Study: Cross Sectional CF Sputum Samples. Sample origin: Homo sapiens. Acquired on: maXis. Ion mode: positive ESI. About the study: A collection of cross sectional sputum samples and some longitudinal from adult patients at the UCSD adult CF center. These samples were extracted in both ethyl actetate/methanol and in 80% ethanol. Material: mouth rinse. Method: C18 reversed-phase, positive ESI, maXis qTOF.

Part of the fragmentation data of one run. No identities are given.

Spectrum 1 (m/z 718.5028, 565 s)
mz, Int.
98.9872, 14
140.0701, 14
172.0323, 14
184.0733, 100
186.0716, 14
190.9021, 17
222.2270, 14
244.8432, 21
253.9310, 14
311.1385, 17
429.1507, 18
434.2309, 15
434.8732, 14
443.9404, 20
461.0443, 15
461.2278, 14
472.1483, 14
578.4465, 15

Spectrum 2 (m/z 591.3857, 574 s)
mz, Int.
97.0957, 12
113.0599, 10
133.0907, 10
176.1080, 13
229.1343, 12
271.0564, 11
425.2108, 10
449.1495, 11
458.1679, 10
462.3217, 12
469.6768, 11
477.3158, 14
479.2629, 29
480.2699, 18
493.2597, 12
588.4871, 10
588.5387, 12
591.3867, 100

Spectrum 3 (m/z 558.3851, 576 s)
mz, Int.
154.1196, 25
163.1204, 27
179.0724, 84
180.1113, 27
181.1220, 66
197.0826, 100
199.0951, 28
208.1328, 33
226.1441, 28
236.1298, 85
239.0887, 33
254.1393, 27
263.1555, 28
388.2527, 28
448.2617, 27
449.2823, 26
500.3686, 31
506.9739, 26

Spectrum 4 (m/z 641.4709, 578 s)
mz, Int.
101.0567, 15
114.9680, 18
190.1585, 16
216.1375, 43
231.1728, 16
232.1303, 19
233.1385, 18
235.1338, 22
262.1433, 25
274.1612, 19
280.1534, 100
281.1602, 16
296.1511, 28
298.1688, 35
376.2126, 17
478.3297, 22
509.1902, 37
639.4190, 21

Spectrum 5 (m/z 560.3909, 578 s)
mz, Int.
179.0709, 30
184.8896, 17
190.1252, 27
197.0785, 65
236.1235, 22
239.0901, 17
254.1378, 30
272.1473, 17
303.1606, 20
305.1734, 38
331.8553, 18
388.2442, 47
448.2647, 25
498.3520, 20
500.3722, 36
501.3709, 30
558.3699, 28
560.3929, 100

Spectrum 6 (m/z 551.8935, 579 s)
mz, Int.
89.0562, 17
90.9799, 17
106.0427, 18
147.0483, 18
162.1254, 20
164.8961, 18
166.0868, 20
188.1048, 18
206.1217, 28
211.8171, 20
234.1131, 58
235.1173, 18
236.1258, 37
252.1241, 28
254.1391, 100
291.1794, 17
325.2758, 19
437.3600, 22

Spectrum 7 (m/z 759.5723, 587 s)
mz, Int.
99.1197, 7
119.9966, 5
135.0067, 5
137.0889, 6
143.0813, 6
184.0812, 5
217.1007, 5
279.1566, 6
280.1645, 6
302.8872, 6
391.2807, 100
392.2846, 19
392.3269, 5
484.2109, 5
572.4191, 7
577.9255, 5
643.2952, 19
644.2897, 8

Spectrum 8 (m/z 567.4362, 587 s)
mz, Int.
135.0044, 15
158.1022, 18
174.1248, 21
175.1157, 18
177.1237, 15
184.8913, 19
202.1236, 43
202.1540, 15
221.1160, 19
230.1203, 30
238.1553, 18
248.1276, 100
249.1290, 31
250.1282, 23
266.1386, 99
267.1444, 19
282.2774, 17
311.3139, 17

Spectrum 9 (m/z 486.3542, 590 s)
mz, Int.
104.0157, 11
170.9702, 12
176.0710, 11
184.8916, 19
194.1153, 11
242.8467, 12
249.0651, 11
262.1078, 24
305.1298, 28
321.1183, 28
321.1587, 12
361.1886, 60
372.3745, 11
374.2303, 32
375.2336, 37
377.1867, 16
473.3155, 12
486.3537, 100

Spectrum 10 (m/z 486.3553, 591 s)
mz, Int.
90.9780, 5
121.1044, 5
135.0020, 5
149.1045, 5
176.1265, 6
212.1269, 6
223.2091, 5
256.1088, 5
258.3150, 6
262.1058, 13
265.0613, 17
305.1305, 5
321.1256, 25
361.1931, 11
374.2298, 28
375.2362, 10
377.1876, 32
486.3551, 100

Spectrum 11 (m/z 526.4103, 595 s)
mz, Int.
90.9781, 19
104.0057, 13
111.1174, 15
133.0656, 20
134.0685, 14
135.0023, 13
155.0664, 12
162.0548, 14
176.0648, 13
177.0916, 100
178.0956, 24
210.0880, 12
226.9492, 22
252.8713, 24
317.1639, 15
381.3317, 13
523.5878, 25
524.6172, 19

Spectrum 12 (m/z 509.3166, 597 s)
mz, Int.
83.0838, 8
135.0116, 8
144.1104, 8
184.8903, 12
193.0840, 8
202.9125, 8
204.9138, 7
222.1149, 8
241.7863, 8
242.8446, 13
250.8806, 9
321.1272, 12
372.4481, 8
377.1834, 9
406.0996, 9
434.2441, 9
444.3477, 8
509.3149, 100

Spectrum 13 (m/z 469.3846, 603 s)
mz, Int.
80.9503, 6
90.9799, 5
98.1071, 8
114.8892, 6
156.9856, 6
184.8895, 5
185.8873, 5
217.1886, 5
229.1643, 5
241.1002, 6
242.8576, 7
244.2681, 5
331.1351, 5
365.1902, 5
423.3230, 6
467.2500, 6
467.8260, 5
469.3837, 100

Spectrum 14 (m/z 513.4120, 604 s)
mz, Int.
105.0665, 6
152.0070, 6
172.9670, 10
184.8905, 6
215.9921, 7
221.1350, 6
256.0547, 6
256.2901, 8
266.8996, 6
269.2463, 6
283.2608, 7
300.8323, 6
302.8077, 7
343.2242, 6
366.8141, 6
493.5554, 6
510.5473, 6
513.4108, 100

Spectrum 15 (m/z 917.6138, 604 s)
mz, Int.
155.9785, 32
169.0418, 28
258.9703, 29
267.1237, 28
415.1653, 29
416.1228, 38
471.2332, 66
472.2377, 38
494.3816, 29
527.2933, 100
528.3019, 31
529.2893, 28
564.2255, 33
584.3566, 29
619.3013, 32
675.3402, 62
693.3578, 59
694.3904, 29

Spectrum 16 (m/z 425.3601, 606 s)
mz, Int.
101.0588, 10
109.1065, 11
143.0741, 9
161.0112, 10
176.0289, 12
180.9848, 10
198.1802, 10
210.1541, 13
216.9222, 9
242.0829, 10
279.1475, 12
279.1906, 10
297.2197, 10
311.1738, 10
336.3210, 9
341.1871, 9
366.3233, 10
425.3578, 100

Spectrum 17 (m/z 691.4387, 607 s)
mz, Int.
131.0883, 9
187.0819, 12
190.0217, 9
205.0832, 10
223.0993, 12
250.1098, 10
251.0923, 61
253.0968, 10
269.1059, 17
282.2415, 9
352.3610, 12
385.1919, 13
410.7432, 9
631.4188, 20
632.4256, 12
688.4710, 12
689.4744, 13
691.4374, 100

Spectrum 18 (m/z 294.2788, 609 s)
mz, Int.
97.0565, 16
98.0579, 13
110.0610, 11
124.0811, 11
138.0916, 13
147.9440, 10
151.0746, 10
152.0143, 12
172.0845, 11
179.1441, 11
189.1101, 12
195.1693, 11
196.0840, 12
214.1118, 17
232.1441, 13
254.1470, 14
255.1838, 11
294.2780, 100

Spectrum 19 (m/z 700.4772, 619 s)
mz, Int.
133.0875, 11
162.0497, 14
203.1242, 13
218.9237, 12
226.9501, 13
302.1369, 11
311.2898, 12
320.1517, 25
321.1535, 11
322.1503, 13
443.2126, 11
446.9031, 11
588.3461, 17
640.4489, 17
641.4573, 12
673.0906, 11
697.4854, 12
700.4761, 100

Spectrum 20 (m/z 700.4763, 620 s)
mz, Int.
148.1449, 16
157.1203, 12
188.0703, 15
190.9518, 13
226.9566, 16
228.1366, 12
239.2366, 12
242.0459, 12
246.1423, 12
274.1397, 14
302.1477, 14
320.1483, 54
337.1018, 12
503.2839, 12
528.3253, 14
529.3331, 22
640.4504, 21
700.4769, 100

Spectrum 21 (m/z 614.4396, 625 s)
mz, Int.
104.0097, 12
147.0196, 11
148.0129, 13
162.9975, 12
193.0870, 11
208.9016, 18
241.0048, 10
244.2063, 10
255.1556, 10
286.8187, 12
292.8834, 10
299.3106, 10
312.0513, 12
312.2129, 12
390.1846, 26
502.3132, 29
527.7544, 10
614.4424, 100

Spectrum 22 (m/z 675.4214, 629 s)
mz, Int.
119.0840, 6
124.0881, 5
167.0449, 5
190.0191, 6
196.8700, 6
216.9230, 7
217.0483, 6
282.2751, 5
317.8914, 8
337.1155, 5
395.9247, 6
410.8442, 6
449.4323, 6
503.5159, 5
509.3539, 6
549.4456, 5
559.4202, 5
675.4209, 100

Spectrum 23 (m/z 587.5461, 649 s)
mz, Int.
90.9754, 15
104.0076, 13
135.0043, 16
145.0998, 12
192.0300, 13
198.9588, 11
208.8908, 11
218.9176, 12
226.9479, 22
233.0294, 15
235.0761, 12
252.8773, 16
272.9678, 19
313.2108, 11
459.3216, 15
480.1297, 12
544.3684, 12
587.5482, 100

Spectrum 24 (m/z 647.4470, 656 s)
mz, Int.
120.9897, 8
163.0001, 8
181.0975, 8
190.0231, 7
208.8940, 7
211.0573, 7
216.9229, 8
226.9523, 9
256.9275, 7
287.1439, 7
295.8918, 12
299.1630, 8
322.8216, 8
333.1936, 8
353.2554, 7
535.3174, 15
645.5193, 7
647.4465, 100

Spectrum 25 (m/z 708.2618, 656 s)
mz, Int.
151.0212, 12
162.9976, 11
164.9245, 10
241.1099, 11
295.9021, 10
417.0811, 10
611.1775, 12
667.2379, 100
668.2421, 42
669.2338, 68
670.2296, 15
671.2272, 13
685.2601, 23
685.3747, 12
688.2434, 13
704.4506, 19
705.4555, 19
708.2612, 15

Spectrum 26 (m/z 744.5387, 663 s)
mz, Int.
82.9453, 17
213.0339, 15
216.9191, 35
226.9518, 23
233.0761, 23
251.0909, 77
252.0949, 25
269.1010, 100
270.1143, 16
273.1812, 15
309.1535, 18
381.2236, 22
395.8726, 15
478.1453, 16
635.3709, 19
687.4762, 43
742.5196, 23
744.5341, 45

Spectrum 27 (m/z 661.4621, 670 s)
mz, Int.
107.9674, 10
148.0117, 10
179.0750, 9
197.0802, 9
218.9213, 11
225.0750, 13
240.9860, 10
270.9779, 9
291.9856, 9
354.1258, 9
370.2257, 9
371.8934, 9
391.1959, 10
549.3375, 37
549.4637, 9
601.4354, 9
657.5079, 10
661.4628, 100

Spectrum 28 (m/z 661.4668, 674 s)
mz, Int.
133.0673, 5
161.0574, 8
179.0703, 6
207.0646, 11
225.0762, 51
226.0800, 9
227.0770, 7
243.0847, 8
266.8581, 5
489.3210, 24
490.3231, 11
549.3380, 15
550.3464, 8
601.4429, 29
602.4499, 14
658.5020, 10
659.5034, 9
661.4662, 100

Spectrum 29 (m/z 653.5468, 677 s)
mz, Int.
110.1033, 12
133.0712, 13
158.9638, 13
176.0669, 20
176.1211, 19
179.0669, 21
189.0516, 15
218.0918, 13
218.9234, 19
222.9507, 13
225.0755, 100
226.9507, 14
233.0262, 12
262.1115, 15
264.1217, 22
287.9978, 12
337.9486, 14
525.2859, 12

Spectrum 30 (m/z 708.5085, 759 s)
mz, Int.
175.0253, 14
216.9248, 17
218.9351, 17
243.9450, 14
329.1375, 16
338.1093, 14
341.2124, 13
343.1577, 14
370.7841, 14
443.8167, 15
495.2631, 54
551.3281, 100
552.3302, 38
607.3923, 46
608.3992, 23
663.4446, 50
664.4560, 35
687.4406, 20

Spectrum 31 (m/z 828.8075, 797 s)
mz, Int.
158.9623, 12
170.1240, 16
184.0748, 100
185.0732, 11
216.9291, 11
224.0028, 13
226.9523, 16
294.9381, 11
352.8922, 29
420.7545, 11
420.8806, 12
488.8628, 12
496.8645, 17
505.3728, 11
556.8461, 11
637.4877, 13
787.2842, 12
825.5196, 11
